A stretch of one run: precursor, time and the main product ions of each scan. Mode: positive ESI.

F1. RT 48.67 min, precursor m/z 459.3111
m/z|INTENSITY %
69.071|76
81.071|18
83.086|38
95.086|26
107.086|22
147.117|16
149.133|93
163.148|18
173.096|17
191.107|55
219.211|27
245.154|27
315.232|100
316.236|17

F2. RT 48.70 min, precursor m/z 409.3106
m/z|INTENSITY %
57.071|12
69.071|100
81.071|16
83.086|35
95.086|18
109.102|12
173.096|21
209.133|12
247.148|22
265.159|36
267.175|21
363.305|23
391.300|31
409.311|35

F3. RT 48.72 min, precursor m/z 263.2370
m/z|INTENSITY %
67.055|36
81.071|71
95.086|70
109.102|56
121.102|25
123.117|27
133.101|25
135.117|21
147.117|24
161.133|21
163.148|22
175.149|21
245.227|81
263.237|100

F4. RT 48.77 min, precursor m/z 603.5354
m/z|INTENSITY %
55.055|34
67.055|62
69.071|65
81.071|86
83.086|71
93.071|29
95.086|100
97.102|63
107.086|28
109.102|64
111.117|25
121.102|60
135.117|67
149.133|33

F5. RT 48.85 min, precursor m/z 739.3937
m/z|INTENSITY %
81.071|2
95.086|2
119.086|3
138.053|23
148.990|1
201.128|1
202.798|2
223.109|5
241.120|5
338.173|100
339.176|12
366.166|1
396.178|2
424.210|1

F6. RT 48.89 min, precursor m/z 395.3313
m/z|INTENSITY %
57.071|14
69.071|100
83.086|34
95.086|8
109.102|7
125.133|8
196.058|8
199.148|12
211.148|12
251.180|18
253.195|13
293.226|10
377.321|10
395.332|8

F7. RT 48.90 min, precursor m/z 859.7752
m/z|INTENSITY %
67.055|62
69.071|45
71.086|24
81.071|100
83.086|57
95.086|93
97.102|38
109.102|62
121.102|52
135.117|50
149.133|24
184.074|53
265.253|25
577.519|37

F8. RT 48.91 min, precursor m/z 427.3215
m/z|INTENSITY %
57.071|9
69.071|58
81.071|16
83.086|22
95.086|11
163.148|15
227.143|12
267.174|9
284.177|15
285.185|100
286.189|16
391.299|10
409.311|72
410.314|21

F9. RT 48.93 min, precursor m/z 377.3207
m/z|INTENSITY %
57.071|15
69.071|100
81.071|19
83.086|34
109.102|13
157.102|47
159.117|41
171.117|16
183.117|12
251.180|31
252.188|18
253.195|19
293.227|10
377.321|96

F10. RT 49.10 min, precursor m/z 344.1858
m/z|INTENSITY %
57.071|9
69.071|9
81.071|11
83.086|9
95.086|9
97.102|8
119.086|67
121.101|8
131.086|25
135.117|12
149.133|11
173.097|23
173.133|100
201.128|62

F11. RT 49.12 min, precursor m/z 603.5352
m/z|INTENSITY %
55.055|23
67.055|43
69.071|56
81.071|73
83.086|71
93.071|21
95.086|100
97.102|53
107.086|21
109.102|55
121.102|53
135.117|55
149.133|26
265.253|20

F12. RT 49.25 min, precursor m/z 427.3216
m/z|INTENSITY %
69.071|100
81.071|42
83.086|36
95.086|15
107.086|17
191.107|27
227.143|28
267.175|14
285.185|95
286.188|14
391.300|22
392.302|14
409.310|59
410.314|13

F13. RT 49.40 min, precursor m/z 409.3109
m/z|INTENSITY %
69.071|100
81.071|24
83.086|39
95.086|22
107.086|23
109.102|20
191.107|66
265.159|27
267.174|30
285.185|31
323.128|34
335.127|21
391.300|47
409.312|59

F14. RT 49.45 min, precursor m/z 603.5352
m/z|INTENSITY %
55.055|23
67.055|58
69.071|71
81.071|85
83.086|76
93.071|32
95.086|100
97.102|58
107.086|28
109.102|71
111.117|25
121.101|64
135.117|53
149.133|46

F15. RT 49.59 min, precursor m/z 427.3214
m/z|INTENSITY %
57.071|11
69.071|73
81.071|100
83.086|27
93.070|7
95.086|14
107.086|13
109.102|11
119.086|9
121.101|8
191.107|12
267.174|12
285.185|33
409.311|21

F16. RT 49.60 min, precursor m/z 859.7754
m/z|INTENSITY %
67.055|50
69.071|49
71.086|26
81.071|83
83.086|54
95.086|100
97.102|46
109.102|56
121.102|37
135.117|46
149.133|23
247.242|27
265.253|36
577.520|24

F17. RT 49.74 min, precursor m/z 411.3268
m/z|INTENSITY %
57.071|9
69.071|100
81.071|10
83.086|29
95.086|12
109.102|10
131.086|8
145.101|8
147.117|9
251.180|10
269.190|11
375.305|9
393.316|11
411.327|15

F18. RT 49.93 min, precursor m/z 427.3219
m/z|INTENSITY %
57.071|16
69.071|100
81.071|99
83.086|35
95.086|17
107.086|20
109.102|15
125.133|10
133.065|18
159.117|13
267.174|11
285.185|26
381.315|14
409.310|32

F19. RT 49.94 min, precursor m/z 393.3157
m/z|INTENSITY %
57.071|11
69.071|79
83.086|27
95.086|8
157.101|16
209.133|12
223.148|14
249.164|53
250.172|24
251.180|22
267.174|11
375.305|100
376.308|25
393.316|14

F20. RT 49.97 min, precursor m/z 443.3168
m/z|INTENSITY %
57.071|14
69.071|100
81.071|17
83.086|40
95.086|14
107.086|12
109.102|17
123.117|12
177.091|11
187.076|36
189.091|11
281.154|29
283.169|40
407.295|16

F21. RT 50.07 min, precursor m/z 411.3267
m/z|INTENSITY %
69.071|100
81.071|20
83.086|35
95.086|13
107.086|10
109.102|10
145.101|10
159.117|11
199.148|13
213.164|15
251.179|14
269.190|16
393.316|15
411.326|21

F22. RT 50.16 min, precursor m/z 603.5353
m/z|INTENSITY %
55.055|21
67.055|52
69.071|48
81.071|66
83.086|64
93.071|19
95.086|100
97.102|54
109.102|44
111.117|20
121.101|44
123.117|21
135.117|48
149.133|32

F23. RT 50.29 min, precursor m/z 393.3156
m/z|INTENSITY %
69.071|51
81.071|9
83.086|19
95.086|6
109.102|6
157.101|9
225.164|9
249.164|28
250.171|12
251.180|11
267.175|9
375.305|100
376.308|27
393.316|10

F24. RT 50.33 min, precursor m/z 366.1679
m/z|INTENSITY %
114.072|1
119.086|5
131.086|1
166.048|100
167.051|3
173.096|1
173.133|8
201.128|6
202.796|1
223.109|7
292.028|1
366.167|62

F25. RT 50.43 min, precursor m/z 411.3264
m/z|INTENSITY %
57.071|13
69.071|100
81.071|20
83.086|34
95.086|13
107.086|10
145.101|11
191.107|13
199.148|15
213.164|11
269.190|12
287.200|26
393.315|14
411.326|21

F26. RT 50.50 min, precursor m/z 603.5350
m/z|INTENSITY %
55.055|21
67.055|53
69.071|62
81.071|72
83.086|78
93.070|24
95.086|100
97.102|55
107.086|21
109.102|49
121.102|52
123.117|21
135.117|55
149.133|26

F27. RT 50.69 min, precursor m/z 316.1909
m/z|INTENSITY %
70.066|5
116.071|4
119.086|55
120.089|4
131.086|18
145.101|6
172.088|5
173.096|19
173.133|100
174.136|13
183.117|4
201.127|76
202.131|9
316.193|4

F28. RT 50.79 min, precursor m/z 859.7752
m/z|INTENSITY %
67.055|45
69.071|40
71.086|23
81.071|82
83.086|61
95.086|100
97.102|41
109.102|71
111.117|18
121.102|37
123.117|24
135.117|37
265.253|30
577.520|33

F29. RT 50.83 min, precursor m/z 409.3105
m/z|INTENSITY %
69.071|32
81.071|7
83.086|28
95.086|10
161.133|9
201.128|14
227.143|9
229.159|33
266.166|10
267.175|12
323.128|11
335.128|8
391.300|8
409.311|100

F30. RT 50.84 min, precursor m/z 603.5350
m/z|INTENSITY %
55.055|30
67.055|54
69.071|71
81.071|100
83.086|60
93.070|33
95.086|95
97.102|75
107.086|32
109.102|67
121.102|59
135.117|58
149.133|39
265.253|22

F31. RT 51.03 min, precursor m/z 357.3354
m/z|INTENSITY %
57.071|71
69.071|86
71.086|88
81.071|97
83.086|91
85.102|67
95.086|93
97.102|100
109.102|63
121.102|80
135.117|88
139.112|48
149.133|79
163.148|47

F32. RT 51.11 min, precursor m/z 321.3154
m/z|INTENSITY %
67.055|39
69.071|83
81.071|83
83.086|79
95.086|92
97.102|78
109.102|49
111.117|42
121.101|43
123.117|31
135.117|48
149.133|29
303.305|59
321.315|100

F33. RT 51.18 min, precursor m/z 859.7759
m/z|INTENSITY %
67.055|49
69.071|45
71.086|19
81.071|61
83.086|47
95.086|100
97.102|43
109.102|44
121.101|30
123.117|27
135.117|26
184.074|18
265.253|19
577.520|29

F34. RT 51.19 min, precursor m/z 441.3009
m/z|INTENSITY %
69.071|63
81.071|22
83.086|31
95.086|24
107.086|16
109.065|30
135.117|14
149.133|82
163.148|15
191.107|35
219.211|29
245.154|20
315.232|100
316.235|15

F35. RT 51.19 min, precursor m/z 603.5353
m/z|INTENSITY %
55.055|20
57.071|21
67.055|63
69.071|74
81.071|100
83.086|88
93.071|37
95.086|90
97.102|63
107.086|24
109.102|67
121.102|60
135.117|48
149.133|29

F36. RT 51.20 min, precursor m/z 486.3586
m/z|INTENSITY %
69.071|28
83.086|11
95.086|7
107.086|6
109.065|16
125.133|9
149.133|32
173.096|5
191.107|26
219.211|18
231.139|5
245.154|15
315.232|100
316.236|25

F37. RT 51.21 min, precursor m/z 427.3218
m/z|INTENSITY %
57.071|13
69.071|100
81.071|19
83.086|31
95.086|16
107.086|12
145.101|13
161.096|13
189.091|22
191.107|12
285.186|13
381.315|12
409.311|69
410.314|14

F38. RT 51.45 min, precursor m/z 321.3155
m/z|INTENSITY %
67.055|37
69.071|83
81.071|79
83.086|85
95.086|100
97.102|82
109.102|73
111.117|44
121.102|49
123.117|41
135.117|57
149.133|38
303.305|72
321.315|97

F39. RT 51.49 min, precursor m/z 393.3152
m/z|INTENSITY %
69.071|100
81.071|18
83.086|36
95.086|21
109.102|11
209.133|11
227.143|16
241.159|13
249.164|34
251.180|22
267.175|31
305.227|11
375.305|41
393.317|16

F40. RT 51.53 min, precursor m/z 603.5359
m/z|INTENSITY %
55.055|18
67.055|42
69.071|66
81.071|70
83.086|65
93.070|22
95.086|100
97.102|43
107.086|23
109.102|42
111.117|20
121.102|52
135.117|45
149.133|20

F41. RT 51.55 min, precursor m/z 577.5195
m/z|INTENSITY %
57.071|41
67.055|45
69.071|50
71.086|41
81.071|64
83.086|43
85.102|23
93.070|12
95.086|100
97.102|30
109.102|60
121.101|23
135.117|34
149.133|17

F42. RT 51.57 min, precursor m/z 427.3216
m/z|INTENSITY %
57.071|15
69.071|100
81.071|41
83.086|38
95.086|30
107.086|20
109.102|16
133.101|14
145.101|15
189.091|14
285.186|17
367.335|28
368.340|14
409.311|38

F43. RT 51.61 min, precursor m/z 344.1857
m/z|INTENSITY %
101.060|5
111.044|4
119.086|60
129.055|4
131.086|23
145.101|8
159.080|4
172.088|5
173.096|19
173.133|100
174.136|6
183.117|5
201.128|64
202.131|5

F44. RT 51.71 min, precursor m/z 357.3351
m/z|INTENSITY %
57.071|70
69.071|91
71.086|100
81.071|88
83.086|98
85.102|69
95.086|96
97.102|98
109.102|65
121.101|79
135.117|99
139.112|53
149.133|83
163.148|60

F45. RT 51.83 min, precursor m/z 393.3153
m/z|INTENSITY %
69.071|100
81.071|28
83.086|39
95.086|29
123.117|33
157.101|19
209.133|19
223.148|23
227.143|25
241.159|21
249.164|34
251.180|25
267.175|36
375.305|63

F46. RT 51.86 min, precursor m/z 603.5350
m/z|INTENSITY %
67.055|53
69.071|59
81.071|92
83.086|73
93.070|27
95.086|100
97.102|47
107.086|17
109.102|58
111.117|19
121.101|50
135.117|52
149.133|24
265.253|20

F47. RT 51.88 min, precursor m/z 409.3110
m/z|INTENSITY %
69.071|100
83.086|31
201.127|14
267.175|46
268.178|17
283.169|14
284.178|70
285.182|39
323.128|27
324.132|18
335.128|16
391.300|43
392.303|26
409.311|88

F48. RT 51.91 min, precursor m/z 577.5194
m/z|INTENSITY %
57.071|52
67.055|45
69.071|46
71.086|45
81.071|75
83.086|58
85.102|25
95.086|100
97.102|50
109.102|48
121.102|19
123.117|21
135.117|30
265.253|19

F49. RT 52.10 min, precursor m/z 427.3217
m/z|INTENSITY %
57.071|13
69.071|100
81.071|21
83.086|36
95.086|16
109.102|13
121.102|12
147.117|10
191.107|27
267.174|24
285.185|12
381.315|13
409.310|13
427.322|22

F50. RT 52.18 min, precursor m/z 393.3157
m/z|INTENSITY %
57.071|17
69.071|100
81.071|21
83.086|42
95.086|29
109.102|18
149.024|19
173.096|17
241.159|15
249.164|34
251.179|24
267.175|28
375.305|51
393.317|34

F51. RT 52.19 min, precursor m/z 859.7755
m/z|INTENSITY %
67.055|41
69.071|34
71.086|25
81.071|75
83.086|57
95.086|100
97.102|56
107.086|19
109.102|56
121.101|33
123.117|28
135.117|38
265.253|21
577.519|29

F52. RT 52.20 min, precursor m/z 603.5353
m/z|INTENSITY %
55.055|23
67.055|57
69.071|70
81.071|95
83.086|59
93.071|20
95.086|100
97.102|48
109.102|52
111.117|19
121.102|55
123.117|24
135.117|50
149.133|25

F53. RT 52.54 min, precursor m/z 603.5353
m/z|INTENSITY %
55.055|22
67.055|41
69.071|70
81.071|86
83.086|59
93.071|26
95.086|100
97.102|54
109.102|54
111.117|23
121.101|57
135.117|55
149.133|31
265.253|23

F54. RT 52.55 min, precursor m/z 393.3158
m/z|INTENSITY %
69.071|100
81.071|14
83.086|29
95.086|15
109.102|11
157.101|22
185.132|17
209.133|15
249.164|27
251.179|28
267.174|16
269.190|11
375.305|30
393.316|25

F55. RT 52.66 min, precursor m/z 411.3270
m/z|INTENSITY %
69.071|100
81.071|13
83.086|30
95.086|11
109.102|12
173.096|38
175.112|26
191.107|87
192.110|10
215.143|15
267.174|11
269.190|25
393.315|41
411.326|18

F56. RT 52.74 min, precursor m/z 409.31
m/z|INTENSITY %
57.071|12
69.071|100
81.071|9
83.086|34
125.133|9
183.117|8
265.159|12
267.175|19
283.170|9
323.128|23
335.127|18
391.192|9
391.300|23
409.311|75

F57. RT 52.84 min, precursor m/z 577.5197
m/z|INTENSITY %
55.055|22
57.071|47
67.055|40
69.071|47
71.086|47
81.071|83
83.086|62
95.086|100
97.102|31
109.102|83
121.102|35
123.117|24
135.117|32
577.521|25

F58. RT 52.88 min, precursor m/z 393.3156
m/z|INTENSITY %
57.071|13
69.071|100
83.086|34
157.101|18
175.112|17
209.133|12
223.149|12
249.164|52
250.171|23
251.180|31
267.175|13
375.305|57
376.308|18
393.316|26

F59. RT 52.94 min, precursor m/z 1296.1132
m/z|INTENSITY %
95.086|4
173.096|39
174.100|6
175.112|24
191.107|100
192.110|11
213.128|8
215.143|10
267.174|4
323.237|6
393.315|46
394.319|18
411.327|43
412.330|14

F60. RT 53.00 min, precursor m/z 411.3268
m/z|INTENSITY %
69.071|26
81.071|4
83.086|8
109.102|4
173.096|39
175.112|25
191.107|100
192.110|10
213.128|8
215.143|10
269.190|4
393.316|26
394.319|8
411.327|8

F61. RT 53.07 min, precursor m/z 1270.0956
m/z|INTENSITY %
95.086|4
173.097|46
175.112|24
191.107|100
213.128|9
215.144|10
231.138|6
267.174|9
269.190|6
323.237|8
393.316|60
394.320|7
411.327|50
412.330|8

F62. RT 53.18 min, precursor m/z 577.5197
m/z|INTENSITY %
57.071|40
67.055|39
69.071|50
71.086|40
81.071|70
83.086|50
85.102|21
95.086|100
97.102|37
109.102|51
121.102|28
123.117|20
135.117|22
149.133|20

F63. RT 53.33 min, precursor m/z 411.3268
m/z|INTENSITY %
69.071|50
81.071|9
83.086|15
95.086|8
173.096|42
175.112|30
191.107|100
192.110|13
213.128|10
215.143|14
267.175|8
393.316|33
394.319|11
411.326|15

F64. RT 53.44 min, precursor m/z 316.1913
m/z|INTENSITY %
70.066|5
114.055|4
116.071|6
119.086|57
120.089|4
131.086|24
145.101|6
172.089|4
173.096|18
173.133|100
174.136|12
183.117|4
201.128|84
202.131|9

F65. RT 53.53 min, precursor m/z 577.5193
m/z|INTENSITY %
55.055|22
57.071|38
67.055|36
69.071|38
71.086|37
81.071|62
83.086|42
85.102|25
95.086|100
97.102|41
109.102|42
121.102|29
123.117|24
135.117|21

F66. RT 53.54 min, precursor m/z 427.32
m/z|INTENSITY %
69.071|55
81.071|100
83.086|23
95.086|16
107.086|9
109.102|15
119.086|10
121.102|10
147.117|10
159.117|8
161.096|8
267.174|9
285.184|17
409.310|16

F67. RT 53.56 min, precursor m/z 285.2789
m/z|INTENSITY %
57.071|57
73.005|50
81.071|51
88.076|55
97.101|51
107.086|46
114.070|61
148.992|100
191.107|49
193.917|42
202.793|66
258.121|44
267.175|81
279.772|42

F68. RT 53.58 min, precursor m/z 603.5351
m/z|INTENSITY %
55.055|19
67.055|56
69.071|63
81.071|79
83.086|61
93.070|28
95.086|100
97.102|51
107.086|23
109.102|49
121.102|59
123.117|22
135.117|44
149.133|23

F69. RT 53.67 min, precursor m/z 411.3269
m/z|INTENSITY %
57.071|10
69.071|65
81.071|14
83.086|25
95.086|13
173.096|41
175.112|29
191.107|100
192.110|14
215.143|10
355.227|11
393.315|34
394.318|10
411.326|19

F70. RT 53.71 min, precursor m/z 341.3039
m/z|INTENSITY %
57.034|14
57.071|46
67.055|16
69.071|15
71.086|50
81.071|33
83.086|17
85.102|30
95.086|46
97.102|19
109.102|23
123.117|12
285.279|12
341.305|100

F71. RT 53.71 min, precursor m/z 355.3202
m/z|INTENSITY %
55.055|21
57.071|19
67.055|25
69.071|77
81.071|54
83.086|73
95.086|55
97.102|100
109.102|38
111.117|46
121.102|22
123.117|21
135.117|23
319.300|19

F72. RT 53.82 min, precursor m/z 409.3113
m/z|INTENSITY %
69.071|100
81.071|19
83.086|32
95.086|21
107.086|17
173.096|22
191.107|28
247.148|28
249.164|14
265.159|41
267.175|23
323.128|13
391.300|26
409.311|37

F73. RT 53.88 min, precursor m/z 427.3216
m/z|INTENSITY %
69.071|100
81.071|75
83.086|33
95.086|15
107.086|17
109.102|12
157.101|12
249.164|37
250.172|15
251.180|25
285.185|14
375.305|64
376.308|15
409.311|11

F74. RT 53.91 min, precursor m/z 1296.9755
m/z|INTENSITY %
95.086|2
157.101|3
173.096|2
175.112|3
223.149|2
249.164|14
250.172|4
251.180|10
267.175|3
375.304|100
376.308|16
391.300|4
392.304|3
393.314|3

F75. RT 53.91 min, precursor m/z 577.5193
m/z|INTENSITY %
57.071|54
67.055|50
69.071|64
71.086|45
81.071|77
83.086|68
85.102|35
95.086|100
97.102|34
109.102|77
120.996|26
121.102|30
123.117|30
135.117|27

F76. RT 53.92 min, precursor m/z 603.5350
m/z|INTENSITY %
55.055|17
67.055|53
69.071|57
81.071|81
83.086|73
93.071|22
95.086|100
97.102|55
109.102|52
111.117|17
121.102|47
123.117|15
135.117|43
149.133|19

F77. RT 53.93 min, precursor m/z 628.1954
m/z|INTENSITY %
73.048|45
91.058|43
149.045|11
223.064|56
224.064|9
225.043|18
268.978|18
281.051|19
285.010|67
299.062|45
303.020|8
355.070|100
356.071|29
359.029|30

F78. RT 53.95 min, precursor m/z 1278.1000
m/z|INTENSITY %
157.102|14
175.112|6
195.117|7
209.133|9
211.148|5
223.149|12
235.149|7
249.164|53
250.172|22
251.180|30
267.175|7
305.226|5
375.305|100
376.309|14

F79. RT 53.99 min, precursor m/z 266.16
m/z|INTENSITY %
157.101|7
181.101|6
193.101|5
195.117|4
207.117|17
217.101|6
221.133|5
232.125|20
233.128|8
234.141|7
247.148|74
248.152|31
249.164|100
266.162|61

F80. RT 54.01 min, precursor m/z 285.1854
m/z|INTENSITY %
79.055|14
93.071|10
95.086|8
107.086|56
145.101|10
173.096|22
187.112|8
191.107|42
195.117|7
239.180|16
249.164|12
267.175|53
268.178|8
285.185|100

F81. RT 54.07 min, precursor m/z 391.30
m/z|INTENSITY %
69.071|90
81.071|31
83.086|34
95.086|28
149.024|20
209.133|22
239.143|33
247.149|74
248.156|40
249.164|38
265.159|65
267.175|24
373.289|58
391.300|100

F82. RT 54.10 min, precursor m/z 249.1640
m/z|INTENSITY %
155.086|4
157.101|5
167.086|1
179.086|1
181.101|2
193.102|7
207.117|26
208.121|2
219.117|2
220.125|1
221.133|4
234.141|7
235.149|4
249.164|100

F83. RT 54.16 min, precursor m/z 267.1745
m/z|INTENSITY %
98.984|3
136.062|8
157.101|9
181.101|5
193.102|4
195.117|3
207.117|17
219.117|3
221.133|4
234.140|10
248.152|5
249.164|100
250.167|13
267.175|70

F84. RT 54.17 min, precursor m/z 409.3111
m/z|INTENSITY %
69.071|100
81.071|16
83.086|32
95.086|24
107.086|19
173.096|21
191.107|27
239.143|19
247.148|37
248.157|16
265.159|46
267.175|22
391.300|32
409.311|38

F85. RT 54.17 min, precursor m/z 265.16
m/z|INTENSITY %
63.978|1
173.096|1
205.101|2
217.101|2
218.109|1
219.117|2
221.132|1
232.125|11
233.128|2
237.164|1
247.148|54
248.152|8
265.159|100

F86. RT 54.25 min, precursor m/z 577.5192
m/z|INTENSITY %
57.071|38
67.055|45
69.071|49
71.086|44
81.071|75
83.086|57
85.102|25
95.086|100
97.102|44
109.102|52
120.996|17
121.101|31
123.117|27
135.117|27

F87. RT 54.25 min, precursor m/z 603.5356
m/z|INTENSITY %
67.055|50
69.071|65
81.071|86
83.086|63
93.071|25
95.086|100
97.102|54
107.086|22
109.102|59
111.117|18
121.102|59
123.117|18
135.117|52
149.133|24

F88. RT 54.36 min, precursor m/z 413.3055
m/z|INTENSITY %
69.071|68
81.071|25
83.086|28
95.086|16
109.065|16
109.102|16
133.101|12
161.096|17
173.133|15
187.149|15
215.143|15
285.222|29
303.232|100
304.236|19

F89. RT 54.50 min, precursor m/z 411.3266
m/z|INTENSITY %
69.071|99
81.071|13
83.086|34
95.086|15
109.102|18
173.097|17
175.112|13
191.107|39
269.190|12
285.185|12
287.201|21
353.284|19
393.316|21
411.327|100

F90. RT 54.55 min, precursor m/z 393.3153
m/z|INTENSITY %
69.071|100
83.086|29
157.101|20
175.112|11
195.117|10
209.133|16
223.148|17
235.149|11
249.164|79
250.172|36
251.180|46
267.175|11
375.305|78
376.308|20

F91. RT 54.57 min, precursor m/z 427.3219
m/z|INTENSITY %
69.071|100
81.071|72
83.086|32
95.086|18
107.086|14
109.102|14
173.096|17
191.107|29
192.110|18
249.164|27
251.180|16
285.185|15
375.305|46
409.311|14

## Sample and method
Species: Aspergillus aculeatus
Instrument: Q Exactive
Title: FAC-MS A terreus
